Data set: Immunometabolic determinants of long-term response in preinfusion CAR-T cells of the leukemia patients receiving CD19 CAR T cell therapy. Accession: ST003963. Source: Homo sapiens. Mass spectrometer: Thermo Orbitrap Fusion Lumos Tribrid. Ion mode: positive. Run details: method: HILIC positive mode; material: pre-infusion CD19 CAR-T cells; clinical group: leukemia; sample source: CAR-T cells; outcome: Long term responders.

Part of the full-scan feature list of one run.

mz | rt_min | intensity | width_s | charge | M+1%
115.0865 | 1.44 | 8.8e5 | 7 | - | -
136.0869 | 1.44 | 7.5e5 | 3 | - | -
126.1025 | 1.44 | 7.0e5 | 2 | - | -
149.0822 | 1.44 | 6.8e5 | 3 | - | -
151.0976 | 1.44 | 6.5e5 | 2 | - | -
101.0345 | 1.44 | 5.9e5 | 3 | - | -
99.0916 | 1.44 | 5.5e5 | 26 | - | -
165.1133 | 1.44 | 5.5e5 | 2 | - | -
138.1025 | 1.44 | 5.2e5 | 3 | - | -
86.0838 | 1.44 | 5.1e5 | 5 | - | -
137.0820 | 1.44 | 4.8e5 | 3 | - | -
190.1087 | 1.44 | 4.7e5 | 3 | - | -
176.0931 | 1.44 | 4.3e5 | 2 | - | -
119.0815 | 1.44 | 3.9e5 | 4 | - | -
153.1135 | 1.44 | 3.6e5 | 4 | - | -
126.0662 | 1.44 | 3.4e5 | 4 | - | -
179.0929 | 1.44 | 3.2e5 | 8 | - | -
138.0661 | 1.44 | 2.9e5 | 25 | - | -
165.0771 | 1.44 | 2.6e5 | 8 | - | -
158.0924 | 1.44 | 2.4e5 | 13 | - | -
142.0975 | 1.44 | 2.4e5 | 4 | - | -
148.0870 | 1.44 | 2.0e5 | 9 | - | -
152.0819 | 1.44 | 2.0e5 | 5 | - | -
96.0681 | 1.44 | 1.7e5 | 9 | - | -
184.1082 | 1.44 | 1.6e5 | 12 | - | -
244.1545 | 1.44 | 1.6e5 | 7 | - | -
100.0505 | 1.44 | 1.5e5 | 20 | - | -
121.0636 | 1.44 | 1.5e5 | 9 | - | -
283.1541 | 1.44 | 1.3e5 | 111 | - | -
151.1118 | 1.44 | 1.3e5 | 12 | - | -
140.1263 | 1.44 | 1.3e5 | 13 | - | -
193.1223 | 1.44 | 1.2e5 | 154 | - | -
334.1862 | 1.44 | 1.2e5 | 17 | - | -
173.0921 | 1.44 | 1.1e5 | 24 | - | -
162.1025 | 1.44 | 1.1e5 | 12 | - | -
121.0760 | 1.44 | 1.1e5 | 13 | - | -
329.0051 | 1.44 | 1.1e5 | 17 | - | -
127.1230 | 1.44 | 1.1e5 | 18 | - | -
123.0576 | 1.44 | 1.1e5 | 3 | - | -
272.1858 | 1.44 | 1.1e5 | 31 | - | -
176.1061 | 1.44 | 1.0e5 | 7 | - | -
168.1382 | 1.44 | 9.2e4 | 14 | - | -
278.1751 | 1.44 | 9.2e4 | 9 | - | -
144.0768 | 1.45 | 6.5e5 | 17 | - | -
195.1016 | 1.45 | 1.0e5 | 13 | - | -
142.0863 | 1.45 | 9.0e4 | 8 | - | -
114.0913 | 1.46 | 9.2e5 | 4 | - | -
81.0170 | 1.46 | 1.7e5 | 15 | - | -
71.0603 | 1.46 | 1.3e5 | 14 | - | -
286.1650 | 1.46 | 9.9e4 | 9 | - | -
197.1172 | 1.46 | 9.4e4 | 43 | - | -
111.0440 | 1.46 | 9.3e4 | 19 | - | -
339.3451 | 1.46 | 8.9e4 | 30 | - | -
97.0759 | 1.47 | 9.5e5 | 2 | - | -
115.0865 | 1.47 | 8.2e5 | 2 | - | -
217.1048 | 1.48 | 9.9e4 | 10 | - | -
256.1755 | 1.49 | 8.8e4 | 9 | - | -
177.1274 | 1.50 | 1.1e5 | 53 | - | -
198.1125 | 1.50 | 1.1e5 | 35 | - | -
352.1423 | 1.50 | 1.0e5 | 12 | - | -
123.0602 | 1.50 | 9.2e4 | 5 | - | -
129.1022 | 1.51 | 6.8e5 | 138 | - | -
289.0072 | 1.51 | 1.7e5 | 14 | - | -
280.2635 | 1.51 | 9.1e4 | 7 | - | -
100.0393 | 1.52 | 1.2e5 | 78 | - | -
185.0922 | 1.52 | 9.7e4 | 14 | - | -
114.0913 | 1.53 | 9.0e5 | 3 | - | -
226.1803 | 1.53 | 5.8e5 | 10 | 1 | 15
244.1908 | 1.53 | 4.6e5 | 13 | - | -
257.1274 | 1.53 | 1.1e5 | 39 | - | -
113.1073 | 1.54 | 1.0e6 | 7 | - | -
239.1279 | 1.54 | 1.0e5 | 91 | - | -
80.0245 | 1.54 | 9.3e4 | 11 | - | -
137.0820 | 1.55 | 2.8e5 | 6 | - | -
482.4046 | 1.55 | 9.4e4 | 6 | - | -
225.1122 | 1.55 | 9.2e4 | 12 | - | -
288.0393 | 1.55 | 9.0e4 | 4 | - | -
151.0977 | 1.56 | 5.0e5 | 5 | - | -
126.1026 | 1.56 | 4.4e5 | 3 | - | -
165.1134 | 1.56 | 3.3e5 | 3 | - | -
153.1135 | 1.56 | 2.8e5 | 2 | - | -
178.1088 | 1.56 | 2.3e5 | 3 | - | -
128.1182 | 1.56 | 1.8e5 | 5 | - | -
135.0665 | 1.56 | 1.2e5 | 4 | - | -
142.0611 | 1.56 | 1.1e5 | 33 | - | -
206.1036 | 1.56 | 1.1e5 | 3 | - | -
269.1383 | 1.56 | 9.5e4 | 48 | - | -
135.1168 | 1.56 | 9.4e4 | 12 | - | -
163.1116 | 1.56 | 9.2e4 | 16 | - | -
297.1449 | 1.56 | 9.2e4 | 8 | - | -
230.1394 | 1.56 | 9.1e4 | 7 | - | -
140.0818 | 1.57 | 1.0e6 | 5 | - | -
115.0865 | 1.57 | 8.2e5 | 9 | 1 | 7
147.0553 | 1.58 | 9.1e4 | 13 | - | -
119.0604 | 1.58 | 1.3e5 | 23 | - | -
127.0501 | 1.58 | 1.1e5 | 5 | - | -
188.1283 | 1.59 | 9.0e4 | 26 | - | -
190.1088 | 1.60 | 4.0e5 | 4 | - | -
137.0821 | 1.60 | 3.5e5 | 4 | - | -
120.0556 | 1.60 | 1.5e5 | 27 | - | -
100.0631 | 1.60 | 1.4e5 | 12 | - | -
156.0768 | 1.60 | 1.3e5 | 34 | - | -
125.0841 | 1.60 | 1.1e5 | 6 | - | -
114.0913 | 1.61 | 8.5e5 | 2 | - | -
93.0213 | 1.61 | 4.4e5 | 101 | - | -
126.0913 | 1.61 | 1.1e5 | 28 | - | -
327.0085 | 1.61 | 1.1e5 | 3 | - | -
241.1434 | 1.61 | 8.8e4 | 15 | - | -
272.0950 | 1.62 | 9.0e4 | 18 | - | -
213.1599 | 1.63 | 9.3e4 | 3 | - | -
359.1248 | 1.63 | 9.0e4 | 30 | - | -
126.9719 | 1.63 | 8.9e4 | 8 | - | -
172.0968 | 1.63 | 8.8e4 | 25 | - | -
80.0494 | 1.64 | 6.5e5 | 26 | - | -
227.1756 | 1.64 | 3.8e5 | 21 | - | -
98.9841 | 1.64 | 9.1e4 | 20 | - | -
117.1022 | 1.65 | 1.7e5 | 136 | - | -
396.9789 | 1.65 | 1.5e5 | 28 | - | -
664.4574 | 1.65 | 1.1e5 | 21 | - | -
783.5713 | 1.65 | 1.1e5 | 7 | - | -
115.0947 | 1.65 | 1.1e5 | 10 | - | -
612.1825 | 1.65 | 1.1e5 | 47 | - | -
288.0391 | 1.65 | 1.0e5 | 7 | - | -
252.1596 | 1.65 | 1.0e5 | 4 | - | -
294.2065 | 1.65 | 1.0e5 | 54 | - | -
316.1755 | 1.66 | 9.4e4 | 25 | - | -
733.5564 | 1.66 | 9.1e4 | 16 | - | -
338.3418 | 1.67 | 3.5e5 | 104 | - | -
444.2365 | 1.67 | 2.2e5 | 12 | - | -
256.2635 | 1.67 | 1.4e5 | 79 | - | -
675.5429 | 1.67 | 1.2e5 | 16 | - | -
304.1757 | 1.67 | 1.2e5 | 92 | - | -
468.3896 | 1.67 | 1.0e5 | 5 | - | -
195.1017 | 1.67 | 1.0e5 | 69 | - | -
161.0960 | 1.67 | 1.0e5 | 10 | - | -
167.0815 | 1.67 | 9.8e4 | 21 | - | -
280.2636 | 1.67 | 9.6e4 | 6 | - | -
113.1073 | 1.68 | 8.9e5 | 10 | - | -
123.0603 | 1.68 | 1.1e5 | 4 | - | -
135.0803 | 1.68 | 1.0e5 | 26 | - | -
90.0549 | 1.69 | 9.5e4 | 46 | - | -
111.0804 | 1.69 | 2.1e5 | 31 | - | -
334.1861 | 1.69 | 9.6e4 | 19 | - | -
169.1699 | 1.69 | 9.3e4 | 31 | - | -
97.0647 | 1.70 | 4.1e5 | 47 | - | -
228.2323 | 1.70 | 3.8e5 | 132 | - | -
123.0587 | 1.70 | 1.7e5 | 7 | - | -
105.0699 | 1.70 | 1.1e5 | 63 | - | -
163.0978 | 1.72 | 9.2e5 | 6 | - | -
140.0818 | 1.72 | 9.1e5 | 3 | - | -
122.0714 | 1.72 | 8.0e5 | 3 | - | -
112.0869 | 1.72 | 5.7e5 | 3 | - | -
149.0822 | 1.72 | 4.5e5 | 5 | - | -
126.1025 | 1.72 | 4.5e5 | 4 | - | -
136.0869 | 1.72 | 4.4e5 | 5 | - | -
151.0976 | 1.72 | 4.1e5 | 3 | - | -
86.0838 | 1.72 | 4.1e5 | 3 | - | -
145.0972 | 1.72 | 4.0e5 | 3 | - | -
119.0815 | 1.72 | 3.0e5 | 4 | - | -
179.0929 | 1.72 | 2.8e5 | 5 | - | -
204.1243 | 1.72 | 2.0e5 | 6 | - | -
84.0556 | 1.72 | 1.9e5 | 3 | - | -
192.1244 | 1.72 | 1.8e5 | 4 | - | -
167.0928 | 1.72 | 1.8e5 | 6 | - | -
175.0978 | 1.72 | 1.7e5 | 7 | - | -
74.0994 | 1.72 | 1.7e5 | 3 | - | -
182.0925 | 1.72 | 1.6e5 | 8 | - | -
150.1026 | 1.72 | 1.5e5 | 7 | - | -
103.0502 | 1.72 | 1.3e5 | 8 | - | -
189.1135 | 1.72 | 1.3e5 | 5 | - | -
82.0651 | 1.72 | 1.2e5 | 11 | - | -
121.0761 | 1.72 | 1.2e5 | 17 | - | -
125.0820 | 1.72 | 1.1e5 | 3 | - | -
139.0978 | 1.72 | 1.1e5 | 5 | - | -
206.1395 | 1.72 | 1.1e5 | 5 | - | -
82.0525 | 1.72 | 1.0e5 | 4 | - | -
152.0819 | 1.72 | 1.0e5 | 6 | - | -
218.1399 | 1.72 | 8.9e4 | 4 | - | -
155.9741 | 1.72 | 8.9e4 | 4 | - | -
115.0501 | 1.73 | 3.9e5 | 3 | - | -
101.0345 | 1.73 | 3.8e5 | 5 | - | -
76.0393 | 1.73 | 3.7e5 | 13 | - | -
165.1134 | 1.73 | 3.5e5 | 3 | - | -
190.1088 | 1.73 | 3.4e5 | 5 | - | -
138.1025 | 1.73 | 3.1e5 | 7 | - | -
153.1135 | 1.73 | 2.7e5 | 3 | - | -
188.0931 | 1.73 | 2.2e5 | 3 | - | -
217.1196 | 1.73 | 1.7e5 | 15 | - | -
148.0870 | 1.73 | 1.7e5 | 5 | - | -
165.0771 | 1.73 | 1.7e5 | 6 | - | -
231.1354 | 1.73 | 1.6e5 | 7 | - | -
96.0681 | 1.73 | 1.6e5 | 6 | - | -
184.1082 | 1.73 | 1.4e5 | 8 | - | -
181.1085 | 1.73 | 1.3e5 | 7 | - | -
125.0825 | 1.73 | 1.3e5 | 15 | - | -
121.0635 | 1.73 | 1.2e5 | 4 | - | -
135.0665 | 1.73 | 1.1e5 | 19 | - | -
127.0501 | 1.73 | 9.5e4 | 14 | - | -
169.9659 | 1.75 | 1.5e5 | 54 | - | -
148.1121 | 1.76 | 1.0e5 | 5 | - | -
144.9822 | 1.77 | 9.7e5 | 163 | - | -
253.0205 | 1.77 | 8.8e5 | 163 | - | -
123.0803 | 1.77 | 8.5e5 | 9 | - | -
254.0179 | 1.77 | 2.7e5 | 90 | - | -
340.2846 | 1.77 | 1.0e5 | 41 | - | -
126.9719 | 1.77 | 9.9e4 | 74 | - | -
142.0862 | 1.77 | 9.3e4 | 23 | - | -
373.9630 | 1.77 | 9.1e4 | 13 | - | -
438.3788 | 1.77 | 9.0e4 | 22 | - | -
114.0913 | 1.78 | 9.4e5 | 8 | - | -
139.1229 | 1.78 | 7.4e5 | 18 | 1 | 12
316.3212 | 1.78 | 1.3e5 | 18 | - | -
165.1022 | 1.78 | 1.2e5 | 19 | - | -
168.1131 | 1.78 | 9.3e4 | 10 | - | -
158.9725 | 1.78 | 9.1e4 | 15 | - | -
270.2792 | 1.78 | 8.8e4 | 18 | - | -
166.0862 | 1.79 | 1.6e5 | 11 | - | -
241.1191 | 1.79 | 1.4e5 | 20 | - | -
106.0651 | 1.79 | 9.6e4 | 16 | - | -
184.0732 | 1.79 | 9.9e4 | 13 | - | -
250.0253 | 1.80 | 4.8e5 | 142 | - | -
168.1019 | 1.80 | 1.3e5 | 79 | - | -
311.1854 | 1.80 | 1.0e5 | 71 | - | -
325.2010 | 1.80 | 9.4e4 | 30 | - | -
278.1750 | 1.80 | 9.3e4 | 9 | - | -
230.0041 | 1.81 | 2.2e5 | 53 | - | -
179.1067 | 1.81 | 1.8e5 | 94 | - | -
258.2064 | 1.81 | 1.5e5 | 86 | - | -
223.1330 | 1.81 | 1.1e5 | 73 | - | -
355.9524 | 1.81 | 9.8e4 | 20 | - | -
112.0869 | 1.83 | 6.4e5 | 2 | - | -
126.1025 | 1.83 | 5.1e5 | 4 | - | -
161.0821 | 1.83 | 3.2e5 | 6 | - | -
386.1244 | 1.83 | 9.0e4 | 17 | - | -
115.0865 | 1.84 | 8.7e5 | 2 | - | -
151.0976 | 1.84 | 4.9e5 | 4 | - | -
175.0978 | 1.84 | 2.2e5 | 5 | - | -
108.0556 | 1.84 | 1.4e5 | 5 | - | -
196.1261 | 1.84 | 1.1e5 | 47 | - | -
163.1116 | 1.84 | 9.2e4 | 8 | - | -
269.1748 | 1.84 | 8.9e4 | 24 | - | -
113.1072 | 1.85 | 8.5e5 | 4 | - | -
227.0093 | 1.85 | 1.2e5 | 73 | - | -
209.1172 | 1.85 | 1.1e5 | 79 | - | -
134.0964 | 1.85 | 1.0e5 | 30 | - | -
168.1382 | 1.85 | 9.3e4 | 62 | - | -
188.1283 | 1.85 | 8.9e4 | 32 | - | -
187.2250 | 1.85 | 8.8e4 | 4 | - | -
119.0815 | 1.86 | 2.7e5 | 4 | - | -
208.9986 | 1.86 | 2.1e5 | 92 | - | -
217.1047 | 1.86 | 1.5e5 | 71 | - | -
157.1336 | 1.86 | 9.0e4 | 8 | - | -
136.0869 | 1.87 | 5.7e5 | 4 | - | -
101.0345 | 1.87 | 4.4e5 | 5 | - | -
149.0822 | 1.87 | 4.4e5 | 5 | - | -
76.0393 | 1.87 | 4.0e5 | 4 | - | -
145.0972 | 1.87 | 3.9e5 | 3 | - | -
86.0838 | 1.87 | 3.9e5 | 5 | - | -
179.0928 | 1.87 | 3.7e5 | 6 | - | -
137.0821 | 1.87 | 3.5e5 | 4 | - | -
165.1133 | 1.87 | 3.4e5 | 3 | - | -
167.0927 | 1.87 | 2.7e5 | 6 | - | -
96.0681 | 1.87 | 2.4e5 | 6 | - | -
177.1135 | 1.87 | 2.2e5 | 14 | - | -
188.0930 | 1.87 | 2.1e5 | 4 | - | -
148.0870 | 1.87 | 2.0e5 | 6 | - | -
229.1196 | 1.87 | 1.8e5 | 13 | - | -
100.0505 | 1.87 | 1.7e5 | 31 | - | -
152.0819 | 1.87 | 1.6e5 | 8 | - | -
231.1356 | 1.87 | 1.6e5 | 3 | - | -
182.0925 | 1.87 | 1.5e5 | 5 | - | -
139.0977 | 1.87 | 1.4e5 | 6 | - | -
121.0636 | 1.87 | 1.3e5 | 3 | - | -
415.2120 | 1.87 | 9.7e4 | 3 | - | -
74.0985 | 1.88 | 3.9e5 | 3 | - | -
254.0241 | 1.90 | 1.4e5 | 71 | - | -
156.9906 | 1.90 | 1.1e5 | 43 | - | -
123.0804 | 1.90 | 9.4e5 | 10 | - | -
113.1072 | 1.90 | 9.0e5 | 5 | - | -
114.0913 | 1.90 | 8.3e5 | 2 | - | -
174.1489 | 1.90 | 7.6e5 | 21 | 1 | 10
302.1964 | 1.90 | 1.1e5 | 40 | - | -
251.1278 | 1.90 | 9.5e4 | 22 | - | -
121.0842 | 1.90 | 9.2e4 | 10 | - | -
316.1756 | 1.91 | 9.6e4 | 73 | - | -
190.1438 | 1.91 | 9.3e4 | 22 | - | -
211.1329 | 1.93 | 1.2e5 | 157 | - | -
179.1180 | 1.94 | 2.1e5 | 92 | - | -
114.0913 | 1.95 | 8.5e5 | 3 | - | -
74.0940 | 1.95 | 2.1e5 | 4 | - | -
207.1590 | 1.95 | 1.0e5 | 27 | - | -
161.0961 | 1.95 | 9.3e4 | 24 | - | -
192.1493 | 1.95 | 9.0e4 | 4 | - | -
178.9863 | 1.98 | 2.7e5 | 42 | - | -
111.0804 | 1.98 | 2.3e5 | 118 | - | -
168.9825 | 1.98 | 2.2e5 | 115 | - | -
388.2540 | 1.98 | 1.1e5 | 15 | - | -
255.1591 | 1.98 | 9.2e4 | 9 | - | -
142.0612 | 1.98 | 9.0e4 | 5 | - | -
522.3553 | 1.98 | 8.9e4 | 10 | - | -
115.0865 | 1.99 | 9.7e5 | 3 | 1 | 6
198.1852 | 1.99 | 1.3e5 | 93 | - | -
468.3893 | 1.99 | 9.2e4 | 8 | - | -
214.9833 | 2.00 | 1.3e5 | 30 | - | -
361.9611 | 2.00 | 1.1e5 | 56 | - | -
196.9949 | 2.00 | 9.6e4 | 35 | - | -
138.0913 | 2.00 | 8.4e5 | 15 | - | -
210.0091 | 2.00 | 3.1e5 | 83 | - | -
265.1434 | 2.00 | 9.8e4 | 37 | - | -
251.1642 | 2.01 | 1.0e5 | 20 | - | -
198.1124 | 2.01 | 9.6e4 | 26 | - | -
114.0913 | 2.02 | 9.1e5 | 5 | - | -
170.1175 | 2.03 | 5.4e5 | 140 | - | -
116.1069 | 2.03 | 2.9e5 | 94 | - | -
74.0989 | 2.03 | 2.3e5 | 7 | - | -
208.0208 | 2.03 | 1.3e5 | 49 | - | -
153.1022 | 2.03 | 1.2e5 | 49 | - | -
147.0553 | 2.03 | 1.2e5 | 42 | - | -
360.2016 | 2.03 | 1.0e5 | 5 | - | -
98.9841 | 2.03 | 8.9e4 | 3 | - | -
75.0997 | 2.04 | 8.6e5 | 9 | - | -
163.0977 | 2.04 | 8.0e5 | 4 | - | -
352.3210 | 2.04 | 4.0e5 | 105 | - | -
298.0970 | 2.04 | 2.8e5 | 41 | - | -
194.0054 | 2.04 | 1.2e5 | 33 | - | -
165.1022 | 2.04 | 1.0e5 | 50 | - | -
432.2804 | 2.04 | 9.8e4 | 7 | - | -
334.1858 | 2.04 | 9.8e4 | 4 | - | -
286.1650 | 2.04 | 9.2e4 | 6 | - | -
242.1752 | 2.04 | 9.2e4 | 19 | - | -
173.0921 | 2.04 | 9.1e4 | 27 | - | -
365.1452 | 2.04 | 9.1e4 | 10 | - | -
191.1543 | 2.05 | 1.3e5 | 52 | - | -
223.9265 | 2.05 | 1.1e5 | 32 | - | -
186.1490 | 2.05 | 9.6e4 | 34 | - | -
335.2945 | 2.05 | 9.6e4 | 20 | - | -
146.9804 | 2.06 | 4.4e5 | 117 | - | -
141.9833 | 2.06 | 2.9e5 | 69 | - | -
402.9877 | 2.06 | 1.2e5 | 38 | - | -
180.9817 | 2.06 | 1.1e5 | 22 | - | -
260.1494 | 2.06 | 9.4e4 | 32 | - | -
156.1019 | 2.06 | 8.8e4 | 19 | - | -
113.1073 | 2.07 | 9.0e5 | 14 | - | -
123.0802 | 2.07 | 7.9e5 | 7 | - | -
196.1445 | 2.07 | 2.7e5 | 61 | - | -
340.2594 | 2.07 | 1.8e5 | 24 | - | -
227.1834 | 2.07 | 1.1e5 | 21 | - | -
141.1022 | 2.08 | 9.2e4 | 38 | - | -
114.0549 | 2.10 | 9.6e4 | 51 | - | -
202.0535 | 2.11 | 1.3e5 | 4 | - | -
200.1281 | 2.11 | 1.3e5 | 84 | - | -
212.9914 | 2.11 | 1.2e5 | 69 | - | -
228.1595 | 2.11 | 1.2e5 | 118 | - | -
263.0944 | 2.11 | 9.4e4 | 4 | - | -
95.0603 | 2.13 | 8.3e5 | 12 | - | -
112.0869 | 2.13 | 6.2e5 | 2 | - | -
151.0976 | 2.13 | 5.8e5 | 2 | - | -
149.0822 | 2.13 | 5.3e5 | 2 | - | -
101.0345 | 2.13 | 5.0e5 | 2 | - | -
126.1025 | 2.13 | 4.8e5 | 2 | - | -
125.0709 | 2.13 | 4.2e5 | 15 | - | -
161.0821 | 2.13 | 4.2e5 | 3 | - | -
76.0393 | 2.13 | 3.9e5 | 11 | - | -
137.0821 | 2.13 | 3.6e5 | 6 | - | -
179.0928 | 2.13 | 3.5e5 | 13 | - | -
138.1025 | 2.13 | 3.5e5 | 2 | - | -
86.0838 | 2.13 | 3.4e5 | 5 | - | -
145.0972 | 2.13 | 3.2e5 | 6 | - | -
165.1134 | 2.13 | 3.2e5 | 7 | - | -
178.1088 | 2.13 | 3.0e5 | 3 | - | -
176.0931 | 2.13 | 3.0e5 | 4 | - | -
96.0682 | 2.13 | 2.9e5 | 6 | - | -
119.0815 | 2.13 | 2.7e5 | 3 | - | -
96.0556 | 2.13 | 2.7e5 | 5 | - | -
107.0603 | 2.13 | 2.5e5 | 6 | - | -
204.1244 | 2.13 | 2.5e5 | 5 | - | -
188.0930 | 2.13 | 2.2e5 | 3 | - | -
128.1182 | 2.13 | 1.6e5 | 3 | - | -
158.0924 | 2.13 | 1.6e5 | 9 | - | -
120.0556 | 2.13 | 1.5e5 | 34 | - | -
152.0819 | 2.13 | 1.4e5 | 20 | - | -
108.0556 | 2.13 | 1.3e5 | 12 | - | -
182.0925 | 2.13 | 1.2e5 | 3 | - | -
121.0761 | 2.13 | 1.2e5 | 4 | - | -
84.0443 | 2.13 | 1.0e5 | 38 | - | -
339.3451 | 2.13 | 9.4e4 | 24 | - | -
79.0416 | 2.13 | 9.3e4 | 8 | - | -
135.0802 | 2.13 | 8.9e4 | 12 | - | -
84.0556 | 2.14 | 1.9e5 | 4 | - | -
167.0815 | 2.14 | 9.2e4 | 8 | - | -
114.0742 | 2.16 | 1.4e5 | 7 | - | -
127.0753 | 2.16 | 9.7e4 | 10 | - | -
227.2119 | 2.18 | 1.6e5 | 103 | - | -
156.0768 | 2.18 | 9.7e4 | 10 | - | -
182.0925 | 2.19 | 1.2e5 | 8 | - | -
136.0869 | 2.19 | 5.5e5 | 3 | - | -
98.0793 | 2.19 | 2.6e5 | 55 | - | -
192.1245 | 2.19 | 2.1e5 | 4 | - | -
175.0978 | 2.19 | 2.1e5 | 8 | - | -
184.1082 | 2.19 | 1.6e5 | 15 | - | -
